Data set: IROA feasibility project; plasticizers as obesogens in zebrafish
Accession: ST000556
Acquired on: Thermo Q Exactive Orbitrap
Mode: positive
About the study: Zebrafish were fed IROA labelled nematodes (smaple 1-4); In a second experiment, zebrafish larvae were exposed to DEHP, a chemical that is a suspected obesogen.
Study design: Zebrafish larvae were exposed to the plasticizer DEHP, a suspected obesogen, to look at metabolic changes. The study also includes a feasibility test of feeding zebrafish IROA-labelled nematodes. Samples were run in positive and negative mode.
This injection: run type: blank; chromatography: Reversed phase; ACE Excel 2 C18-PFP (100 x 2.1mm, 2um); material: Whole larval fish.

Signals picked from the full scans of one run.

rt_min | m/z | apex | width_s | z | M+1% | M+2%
12.39 | 122.071 | 4.6e4 | 91 | - | - | -
12.41 | 95.061 | 5.8e4 | 97 | - | - | -
12.42 | 89.507 | 8.5e4 | 6 | - | - | -
12.42 | 245.077 | 2.4e5 | 3 | 1 | 14 | -
12.43 | 149.023 | 1.5e5 | 3 | 1 | 9 | -
12.43 | 163.133 | 2.0e5 | 3 | 1 | 10 | -
12.43 | 359.238 | 1.9e5 | 3 | 1 | 20 | -
12.43 | 103.075 | 6.6e4 | 3 | - | - | -
12.43 | 409.218 | 4.1e4 | 10 | - | - | -
12.43 | 107.070 | 3.6e4 | 3 | - | - | -
12.46 | 191.143 | 1.6e5 | 3 | 1 | 15 | -
12.46 | 213.148 | 1.3e5 | 3 | 1 | 14 | -
12.47 | 195.137 | 7.5e4 | 3 | 1 | 16 | -
12.47 | 111.055 | 4.3e4 | 84 | - | - | -
12.48 | 79.018 | 1.6e5 | 3 | - | - | -
12.48 | 89.507 | 7.7e4 | 1 | - | - | -
12.49 | 94.065 | 4.6e4 | 64 | - | - | -
12.50 | 376.201 | 2.1e5 | 4 | 1 | 24 | 5
12.50 | 90.507 | 4.3e4 | 2 | - | - | -
12.51 | 273.206 | 4.3e4 | 3 | - | - | -
12.52 | 311.185 | 1.2e5 | 3 | 1 | 24 | -
12.52 | 288.254 | 4.4e4 | 3 | - | - | -
12.53 | 235.132 | 5.8e4 | 18 | - | - | -
12.53 | 211.169 | 3.6e4 | 13 | - | - | -
12.54 | 90.506 | 3.9e4 | 2 | - | - | -
12.54 | 89.507 | 8.0e4 | 2 | - | - | -
12.54 | 228.120 | 2.3e5 | 3 | 2 | 25 | -
12.54 | 414.214 | 1.3e5 | 3 | 1 | 21 | 9
12.54 | 434.310 | 9.2e4 | 3 | 1 | 29 | -
12.54 | 405.286 | 8.1e4 | 3 | 1 | 22 | -
12.54 | 423.296 | 7.5e4 | 3 | 1 | 30 | -
12.54 | 773.496 | 5.8e4 | 2 | 1 | 63 | -
12.54 | 751.512 | 3.9e4 | 2 | 1 | 58 | -
12.55 | 419.302 | 8.1e4 | 2 | 1 | 31 | -
12.55 | 768.533 | 6.9e4 | 2 | 1 | 54 | -
12.55 | 307.224 | 4.7e4 | 4 | - | - | -
12.55 | 88.023 | 1.2e5 | 47 | - | - | -
12.55 | 108.536 | 3.9e4 | 4 | - | - | -
12.56 | 79.018 | 1.7e5 | 6 | - | - | -
12.56 | 90.507 | 4.7e4 | 3 | - | - | -
12.57 | 134.071 | 5.0e4 | 97 | - | - | -
12.58 | 82.537 | 1.4e5 | 6 | - | - | -
12.58 | 243.195 | 4.5e4 | 2 | - | - | -
12.58 | 351.177 | 3.6e4 | 2 | - | - | -
12.58 | 111.117 | 3.3e5 | 3 | 1 | 10 | -
12.58 | 200.201 | 2.0e5 | 5 | 1 | 14 | -
12.58 | 217.180 | 9.3e4 | 3 | 1 | 14 | 8
12.58 | 169.093 | 6.0e4 | 2 | - | - | -
12.59 | 323.256 | 3.6e4 | 3 | 1 | 25 | -
12.59 | 193.122 | 1.3e5 | 3 | 1 | 15 | -
12.59 | 89.507 | 8.2e4 | 3 | - | - | -
12.59 | 102.007 | 4.3e4 | 28 | - | - | -
12.61 | 102.061 | 4.6e4 | 19 | - | - | -
12.61 | 244.263 | 1.3e5 | 3 | 1 | 18 | -
12.61 | 181.122 | 1.0e5 | 3 | 1 | 12 | -
12.61 | 241.142 | 9.1e4 | 2 | 1 | 12 | -
12.61 | 90.507 | 4.6e4 | 7 | - | - | -
12.62 | 310.257 | 4.5e4 | 3 | - | - | -
12.63 | 257.210 | 4.0e4 | 3 | - | - | -
12.64 | 279.192 | 4.6e4 | 4 | - | - | -
12.64 | 357.120 | 8.2e4 | 3 | 1 | 18 | -
12.65 | 202.086 | 1.2e5 | 3 | 1 | 14 | -
12.65 | 364.224 | 9.5e4 | 2 | 1 | 27 | -
12.65 | 89.507 | 7.2e4 | 2 | - | - | -
12.65 | 350.206 | 3.9e4 | 3 | - | - | -
12.65 | 272.257 | 2.5e5 | 3 | 1 | 18 | -
12.66 | 79.018 | 1.5e5 | 2 | - | - | -
12.66 | 598.449 | 1.0e5 | 5 | 1 | 31 | -
12.66 | 85.101 | 5.9e4 | 3 | - | - | -
12.66 | 293.152 | 4.9e4 | 3 | 1 | 17 | -
12.68 | 89.507 | 7.6e4 | 1 | - | - | -
12.69 | 295.190 | 3.0e5 | 3 | 1 | 20 | -
12.69 | 330.227 | 9.2e4 | 2 | 1 | 15 | -
12.69 | 217.104 | 5.6e4 | 3 | 2 | 23 | -
12.69 | 335.183 | 5.1e4 | 2 | - | - | -
12.69 | 335.218 | 1.2e5 | 4 | 1 | 21 | -
12.69 | 288.289 | 9.3e4 | 3 | 1 | 20 | -
12.69 | 313.236 | 7.3e4 | 4 | 1 | 22 | -
12.69 | 239.127 | 4.8e4 | 2 | - | - | -
12.69 | 267.194 | 3.7e4 | 3 | - | - | -
12.70 | 79.018 | 1.3e5 | 2 | - | - | -
12.71 | 302.135 | 3.1e5 | 3 | 1 | 19 | -
12.71 | 120.081 | 1.4e5 | 3 | 1 | 9 | -
12.71 | 89.507 | 7.5e4 | 2 | - | - | -
12.71 | 131.533 | 6.5e4 | 6 | - | - | -
12.71 | 224.091 | 4.8e4 | 3 | - | - | -
12.71 | 82.537 | 1.3e5 | 13 | - | - | -
12.71 | 102.062 | 4.1e4 | 12 | - | - | -
12.72 | 219.195 | 1.1e5 | 3 | 1 | 13 | -
12.72 | 299.257 | 8.6e4 | 3 | 1 | 19 | -
12.72 | 236.222 | 7.0e4 | 3 | 1 | 18 | -
12.72 | 317.268 | 4.1e4 | 3 | - | - | -
12.72 | 339.250 | 3.5e4 | 2 | - | - | -
12.75 | 200.237 | 7.0e4 | 3 | 1 | 16 | -
12.75 | 244.226 | 4.5e4 | 3 | - | - | -
12.75 | 90.507 | 4.3e4 | 5 | - | - | -
12.75 | 79.018 | 1.5e5 | 3 | - | - | -
12.75 | 89.507 | 7.7e4 | 5 | - | - | -
12.77 | 196.591 | 7.9e4 | 3 | 2 | 20 | -
12.77 | 186.185 | 5.5e4 | 3 | - | - | -
